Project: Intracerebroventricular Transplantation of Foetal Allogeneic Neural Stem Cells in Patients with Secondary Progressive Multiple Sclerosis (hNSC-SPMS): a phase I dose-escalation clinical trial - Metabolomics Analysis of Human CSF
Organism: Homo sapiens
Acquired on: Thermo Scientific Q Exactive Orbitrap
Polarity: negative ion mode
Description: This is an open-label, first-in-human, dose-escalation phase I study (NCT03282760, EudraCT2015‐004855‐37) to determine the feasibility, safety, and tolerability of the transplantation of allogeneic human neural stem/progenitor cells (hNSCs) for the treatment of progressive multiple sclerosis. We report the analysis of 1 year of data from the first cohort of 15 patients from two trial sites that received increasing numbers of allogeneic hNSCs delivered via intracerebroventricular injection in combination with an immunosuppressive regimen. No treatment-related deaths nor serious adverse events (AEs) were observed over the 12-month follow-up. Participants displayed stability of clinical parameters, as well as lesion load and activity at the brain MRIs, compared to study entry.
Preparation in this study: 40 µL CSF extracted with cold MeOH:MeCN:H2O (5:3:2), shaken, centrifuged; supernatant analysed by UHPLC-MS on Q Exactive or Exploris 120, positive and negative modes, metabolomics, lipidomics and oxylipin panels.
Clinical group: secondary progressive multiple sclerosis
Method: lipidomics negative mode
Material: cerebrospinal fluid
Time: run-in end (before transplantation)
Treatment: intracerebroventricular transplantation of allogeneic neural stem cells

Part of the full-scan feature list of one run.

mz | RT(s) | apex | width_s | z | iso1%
276.1468 | 3 | 9.9e3 | 7 | - | -
194.1182 | 3 | 9.9e3 | 7 | - | -
164.0900 | 3 | 9.1e3 | 6 | - | -
246.1358 | 4 | 1.0e4 | 7 | - | -
314.1628 | 4 | 7.0e3 | 3 | - | -
746.1383 | 5 | 7.7e3 | 6 | - | -
345.0350 | 5 | 7.4e3 | 3 | - | -
319.1780 | 5 | 1.0e4 | 7 | - | -
208.0976 | 5 | 9.3e3 | 2 | - | -
148.0871 | 5 | 8.9e3 | 7 | - | -
374.9926 | 5 | 8.2e3 | 5 | - | -
136.0393 | 5 | 7.6e3 | 2 | - | -
230.1301 | 6 | 8.8e3 | 6 | - | -
129.0546 | 6 | 8.4e3 | 5 | - | -
313.1777 | 6 | 7.2e3 | 3 | - | -
344.0391 | 6 | 7.1e3 | 4 | - | -
303.1467 | 6 | 1.0e4 | 3 | - | -
211.1338 | 6 | 7.5e3 | 2 | - | -
189.0069 | 6 | 7.3e3 | 3 | - | -
308.1984 | 7 | 1.0e4 | 4 | - | -
135.0189 | 7 | 8.2e3 | 3 | - | -
195.9054 | 7 | 7.6e3 | 4 | - | -
307.1780 | 7 | 1.2e4 | 7 | - | -
238.8918 | 7 | 8.7e3 | 3 | - | -
227.1035 | 7 | 8.7e3 | 3 | - | -
272.1516 | 7 | 8.7e3 | 5 | - | -
277.1563 | 7 | 8.4e3 | 6 | - | -
194.0817 | 7 | 7.7e3 | 3 | - | -
143.9905 | 7 | 8.2e3 | 3 | - | -
226.0287 | 7 | 7.7e3 | 2 | - | -
233.1547 | 7 | 7.4e3 | 4 | - | -
172.0509 | 8 | 9.2e3 | 3 | - | -
291.1831 | 8 | 7.8e3 | 6 | - | -
239.1513 | 8 | 6.8e3 | 2 | - | -
324.1934 | 9 | 9.4e3 | 4 | - | -
227.0220 | 9 | 8.8e3 | 6 | - | -
367.0272 | 13 | 8.2e4 | 8 | - | -
492.6807 | 14 | 7.9e4 | 5 | - | -
712.6501 | 16 | 1.1e5 | 5 | - | -
576.6815 | 16 | 1.1e5 | 5 | - | -
160.9979 | 16 | 9.8e4 | 8 | - | -
554.7187 | 16 | 9.8e4 | 8 | - | -
416.8386 | 16 | 9.6e4 | 6 | - | -
636.7214 | 16 | 9.5e4 | 6 | - | -
308.7940 | 16 | 9.2e4 | 6 | - | -
456.7694 | 16 | 9.0e4 | 6 | - | -
645.1320 | 16 | 9.0e4 | 9 | - | -
200.9449 | 16 | 9.0e4 | 6 | - | -
740.7719 | 16 | 9.0e4 | 6 | - | -
446.7592 | 16 | 8.8e4 | 5 | - | -
554.8289 | 16 | 8.6e4 | 5 | - | -
243.0625 | 16 | 8.6e4 | 10 | - | -
354.9117 | 16 | 8.6e4 | 10 | - | -
424.9864 | 16 | 8.5e4 | 10 | - | -
500.0913 | 16 | 7.8e4 | 9 | - | -
496.7604 | 16 | 7.1e4 | 6 | - | -
716.7271 | 17 | 1.1e5 | 6 | - | -
656.6877 | 17 | 1.1e5 | 6 | - | -
506.9383 | 17 | 1.1e5 | 9 | - | -
760.7390 | 17 | 1.1e5 | 6 | - | -
516.7247 | 17 | 1.1e5 | 6 | - | -
714.6466 | 17 | 1.0e5 | 5 | - | -
310.9900 | 17 | 1.0e5 | 8 | - | -
508.7117 | 17 | 9.5e4 | 6 | - | -
818.7807 | 17 | 9.5e4 | 6 | - | -
498.8423 | 17 | 9.5e4 | 6 | - | -
738.6915 | 17 | 9.3e4 | 5 | - | -
570.6900 | 17 | 9.3e4 | 8 | - | -
578.8734 | 17 | 9.2e4 | 6 | - | -
436.8023 | 17 | 9.1e4 | 6 | - | -
794.6538 | 17 | 8.3e4 | 5 | - | -
474.9964 | 17 | 7.6e4 | 8 | - | -
600.9215 | 18 | 1.1e5 | 11 | - | -
866.7862 | 18 | 1.1e5 | 7 | - | -
842.7423 | 18 | 1.1e5 | 6 | - | -
556.8008 | 18 | 1.0e5 | 6 | - | -
786.8638 | 18 | 9.8e4 | 6 | - | -
602.8926 | 18 | 9.6e4 | 7 | - | -
782.7861 | 18 | 9.5e4 | 7 | - | -
588.9428 | 18 | 9.3e4 | 7 | - | -
600.7257 | 18 | 9.1e4 | 6 | - | -
578.7645 | 18 | 9.0e4 | 7 | - | -
842.8254 | 18 | 8.8e4 | 6 | - | -
676.7390 | 18 | 8.7e4 | 6 | - | -
449.0306 | 18 | 8.4e4 | 10 | - | -
520.8054 | 18 | 7.7e4 | 7 | - | -
436.9141 | 18 | 7.5e4 | 7 | - | -
266.9636 | 18 | 7.1e4 | 11 | - | -
728.8218 | 19 | 1.1e5 | 5 | - | -
151.0603 | 19 | 1.1e5 | 5 | - | -
389.0098 | 19 | 1.0e5 | 9 | - | -
239.0773 | 19 | 1.0e5 | 14 | - | -
624.9397 | 19 | 1.0e5 | 5 | - | -
670.8627 | 19 | 9.8e4 | 5 | - | -
348.9667 | 19 | 9.7e4 | 12 | - | -
473.0750 | 19 | 9.2e4 | 10 | - | -
506.8552 | 19 | 9.2e4 | 5 | - | -
888.8321 | 19 | 8.3e4 | 5 | - | -
413.0536 | 21 | 1.1e5 | 6 | - | -
648.9847 | 21 | 1.1e5 | 7 | - | -
164.0710 | 21 | 8.7e4 | 6 | - | -
309.0688 | 21 | 8.1e4 | 11 | - | -
331.0507 | 21 | 8.0e4 | 7 | - | -
518.9174 | 21 | 8.0e4 | 9 | - | -
430.9698 | 21 | 6.4e4 | 7 | - | -
495.0569 | 21 | 6.1e4 | 5 | - | -
512.9723 | 21 | 5.2e4 | 6 | - | -
960.8853 | 22 | 1.1e5 | 5 | - | -
537.0171 | 22 | 1.1e5 | 6 | - | -
754.9774 | 22 | 1.1e5 | 5 | - | -
510.9359 | 22 | 1.1e5 | 6 | - | -
714.8734 | 22 | 1.1e5 | 4 | - | -
402.8913 | 22 | 1.1e5 | 5 | - | -
486.8916 | 22 | 1.0e5 | 6 | - | -
985.0101 | 22 | 9.6e4 | 4 | - | -
860.9972 | 22 | 9.5e4 | 5 | - | -
442.9932 | 22 | 9.2e4 | 6 | - | -
880.9617 | 22 | 8.9e4 | 4 | - | -
500.9522 | 22 | 8.8e4 | 6 | - | -
812.9388 | 22 | 8.6e4 | 4 | - | -
428.9327 | 22 | 8.3e4 | 5 | - | -
224.9337 | 22 | 8.3e4 | 6 | - | -
731.0121 | 22 | 8.3e4 | 4 | - | -
756.9458 | 22 | 8.1e4 | 4 | - | -
542.8788 | 22 | 7.9e4 | 4 | - | -
836.9464 | 22 | 7.4e4 | 4 | - | -
1066.9305 | 22 | 6.1e4 | 4 | - | -
346.9297 | 22 | 6.0e4 | 5 | - | -
738.9182 | 23 | 1.1e5 | 5 | - | -
262.9295 | 23 | 1.1e5 | 6 | - | -
844.9655 | 23 | 1.0e5 | 5 | - | -
320.9974 | 23 | 1.0e5 | 7 | - | -
516.9521 | 23 | 9.9e4 | 4 | - | -
127.0001 | 23 | 9.5e4 | 8 | - | -
209.0041 | 23 | 8.7e4 | 8 | - | -
360.9901 | 23 | 8.7e4 | 6 | - | -
548.9574 | 23 | 7.6e4 | 4 | - | -
484.9207 | 23 | 7.6e4 | 5 | - | -
224.0317 | 23 | 7.5e4 | 6 | - | -
560.9786 | 23 | 6.8e4 | 5 | - | -
642.9817 | 23 | 6.8e4 | 4 | - | -
712.9647 | 23 | 6.5e4 | 4 | - | -
802.9548 | 23 | 5.9e4 | 3 | - | -
188.0824 | 23 | 5.2e4 | 57 | - | -
524.9128 | 23 | 5.0e4 | 4 | - | -
411.0239 | 24 | 8.1e4 | 4 | - | -
524.9962 | 24 | 8.1e4 | 6 | - | -
176.0822 | 24 | 7.6e4 | 58 | - | -
331.0005 | 24 | 5.7e4 | 7 | - | -
556.9448 | 24 | 4.6e4 | 3 | - | -
372.9277 | 24 | 3.7e4 | 3 | - | -
229.1094 | 24 | 3.6e4 | 43 | - | -
204.9703 | 25 | 9.7e4 | 6 | - | -
396.9719 | 25 | 9.3e4 | 5 | - | -
344.9586 | 25 | 8.6e4 | 4 | - | -
434.9489 | 25 | 8.6e4 | 4 | - | -
352.9459 | 25 | 7.3e4 | 4 | - | -
227.1012 | 25 | 6.0e4 | 7 | - | -
255.1076 | 25 | 5.7e4 | 8 | - | -
463.0126 | 25 | 5.4e4 | 11 | - | -
552.9992 | 25 | 4.0e4 | 5 | - | -
470.9975 | 25 | 3.4e4 | 4 | - | -
301.0060 | 25 | 3.0e4 | 7 | - | -
262.0979 | 25 | 2.8e4 | 10 | - | -
545.0155 | 25 | 2.6e4 | 8 | - | -
222.1245 | 25 | 6.5e4 | 97 | - | -
153.0660 | 25 | 4.3e4 | 64 | - | -
148.0507 | 25 | 4.1e4 | 44 | - | -
529.0382 | 25 | 4.1e4 | 8 | - | -
146.0714 | 25 | 3.0e4 | 48 | - | -
405.0245 | 25 | 2.9e4 | 4 | - | -
231.0904 | 25 | 2.6e4 | 7 | - | -
495.0086 | 25 | 2.3e4 | 3 | - | -
236.1402 | 26 | 7.6e4 | 73 | - | -
381.0097 | 26 | 5.2e4 | 16 | - | -
145.0972 | 26 | 4.8e4 | 12 | - | -
205.0977 | 26 | 3.8e4 | 76 | - | -
215.0934 | 26 | 3.0e4 | 49 | - | -
189.0776 | 26 | 2.8e4 | 39 | - | -
173.1037 | 26 | 7.8e4 | 10 | - | -
242.1762 | 26 | 7.1e4 | 7 | - | -
203.0934 | 26 | 4.3e4 | 42 | - | -
132.0556 | 26 | 3.4e4 | 54 | - | -
273.1361 | 26 | 2.0e4 | 49 | - | -
302.9170 | 26 | 2.0e4 | 7 | - | -
144.0557 | 27 | 2.2e4 | 50 | - | -
223.1085 | 27 | 2.2e4 | 46 | - | -
398.9818 | 27 | 2.0e4 | 12 | - | -
168.1134 | 27 | 1.9e4 | 50 | - | -
192.9581 | 27 | 2.1e4 | 8 | - | -
167.0818 | 27 | 7.1e4 | 62 | - | -
234.1248 | 27 | 5.1e4 | 72 | - | -
448.0374 | 27 | 2.9e4 | 9 | - | -
237.1358 | 27 | 2.3e4 | 37 | - | -
340.9876 | 27 | 2.1e4 | 6 | - | -
259.0830 | 27 | 1.6e4 | 5 | - | -
338.9991 | 27 | 1.3e4 | 3 | - | -
231.1250 | 28 | 3.0e4 | 46 | - | -
399.9800 | 28 | 3.0e4 | 11 | - | -
237.1243 | 28 | 2.6e4 | 60 | - | -
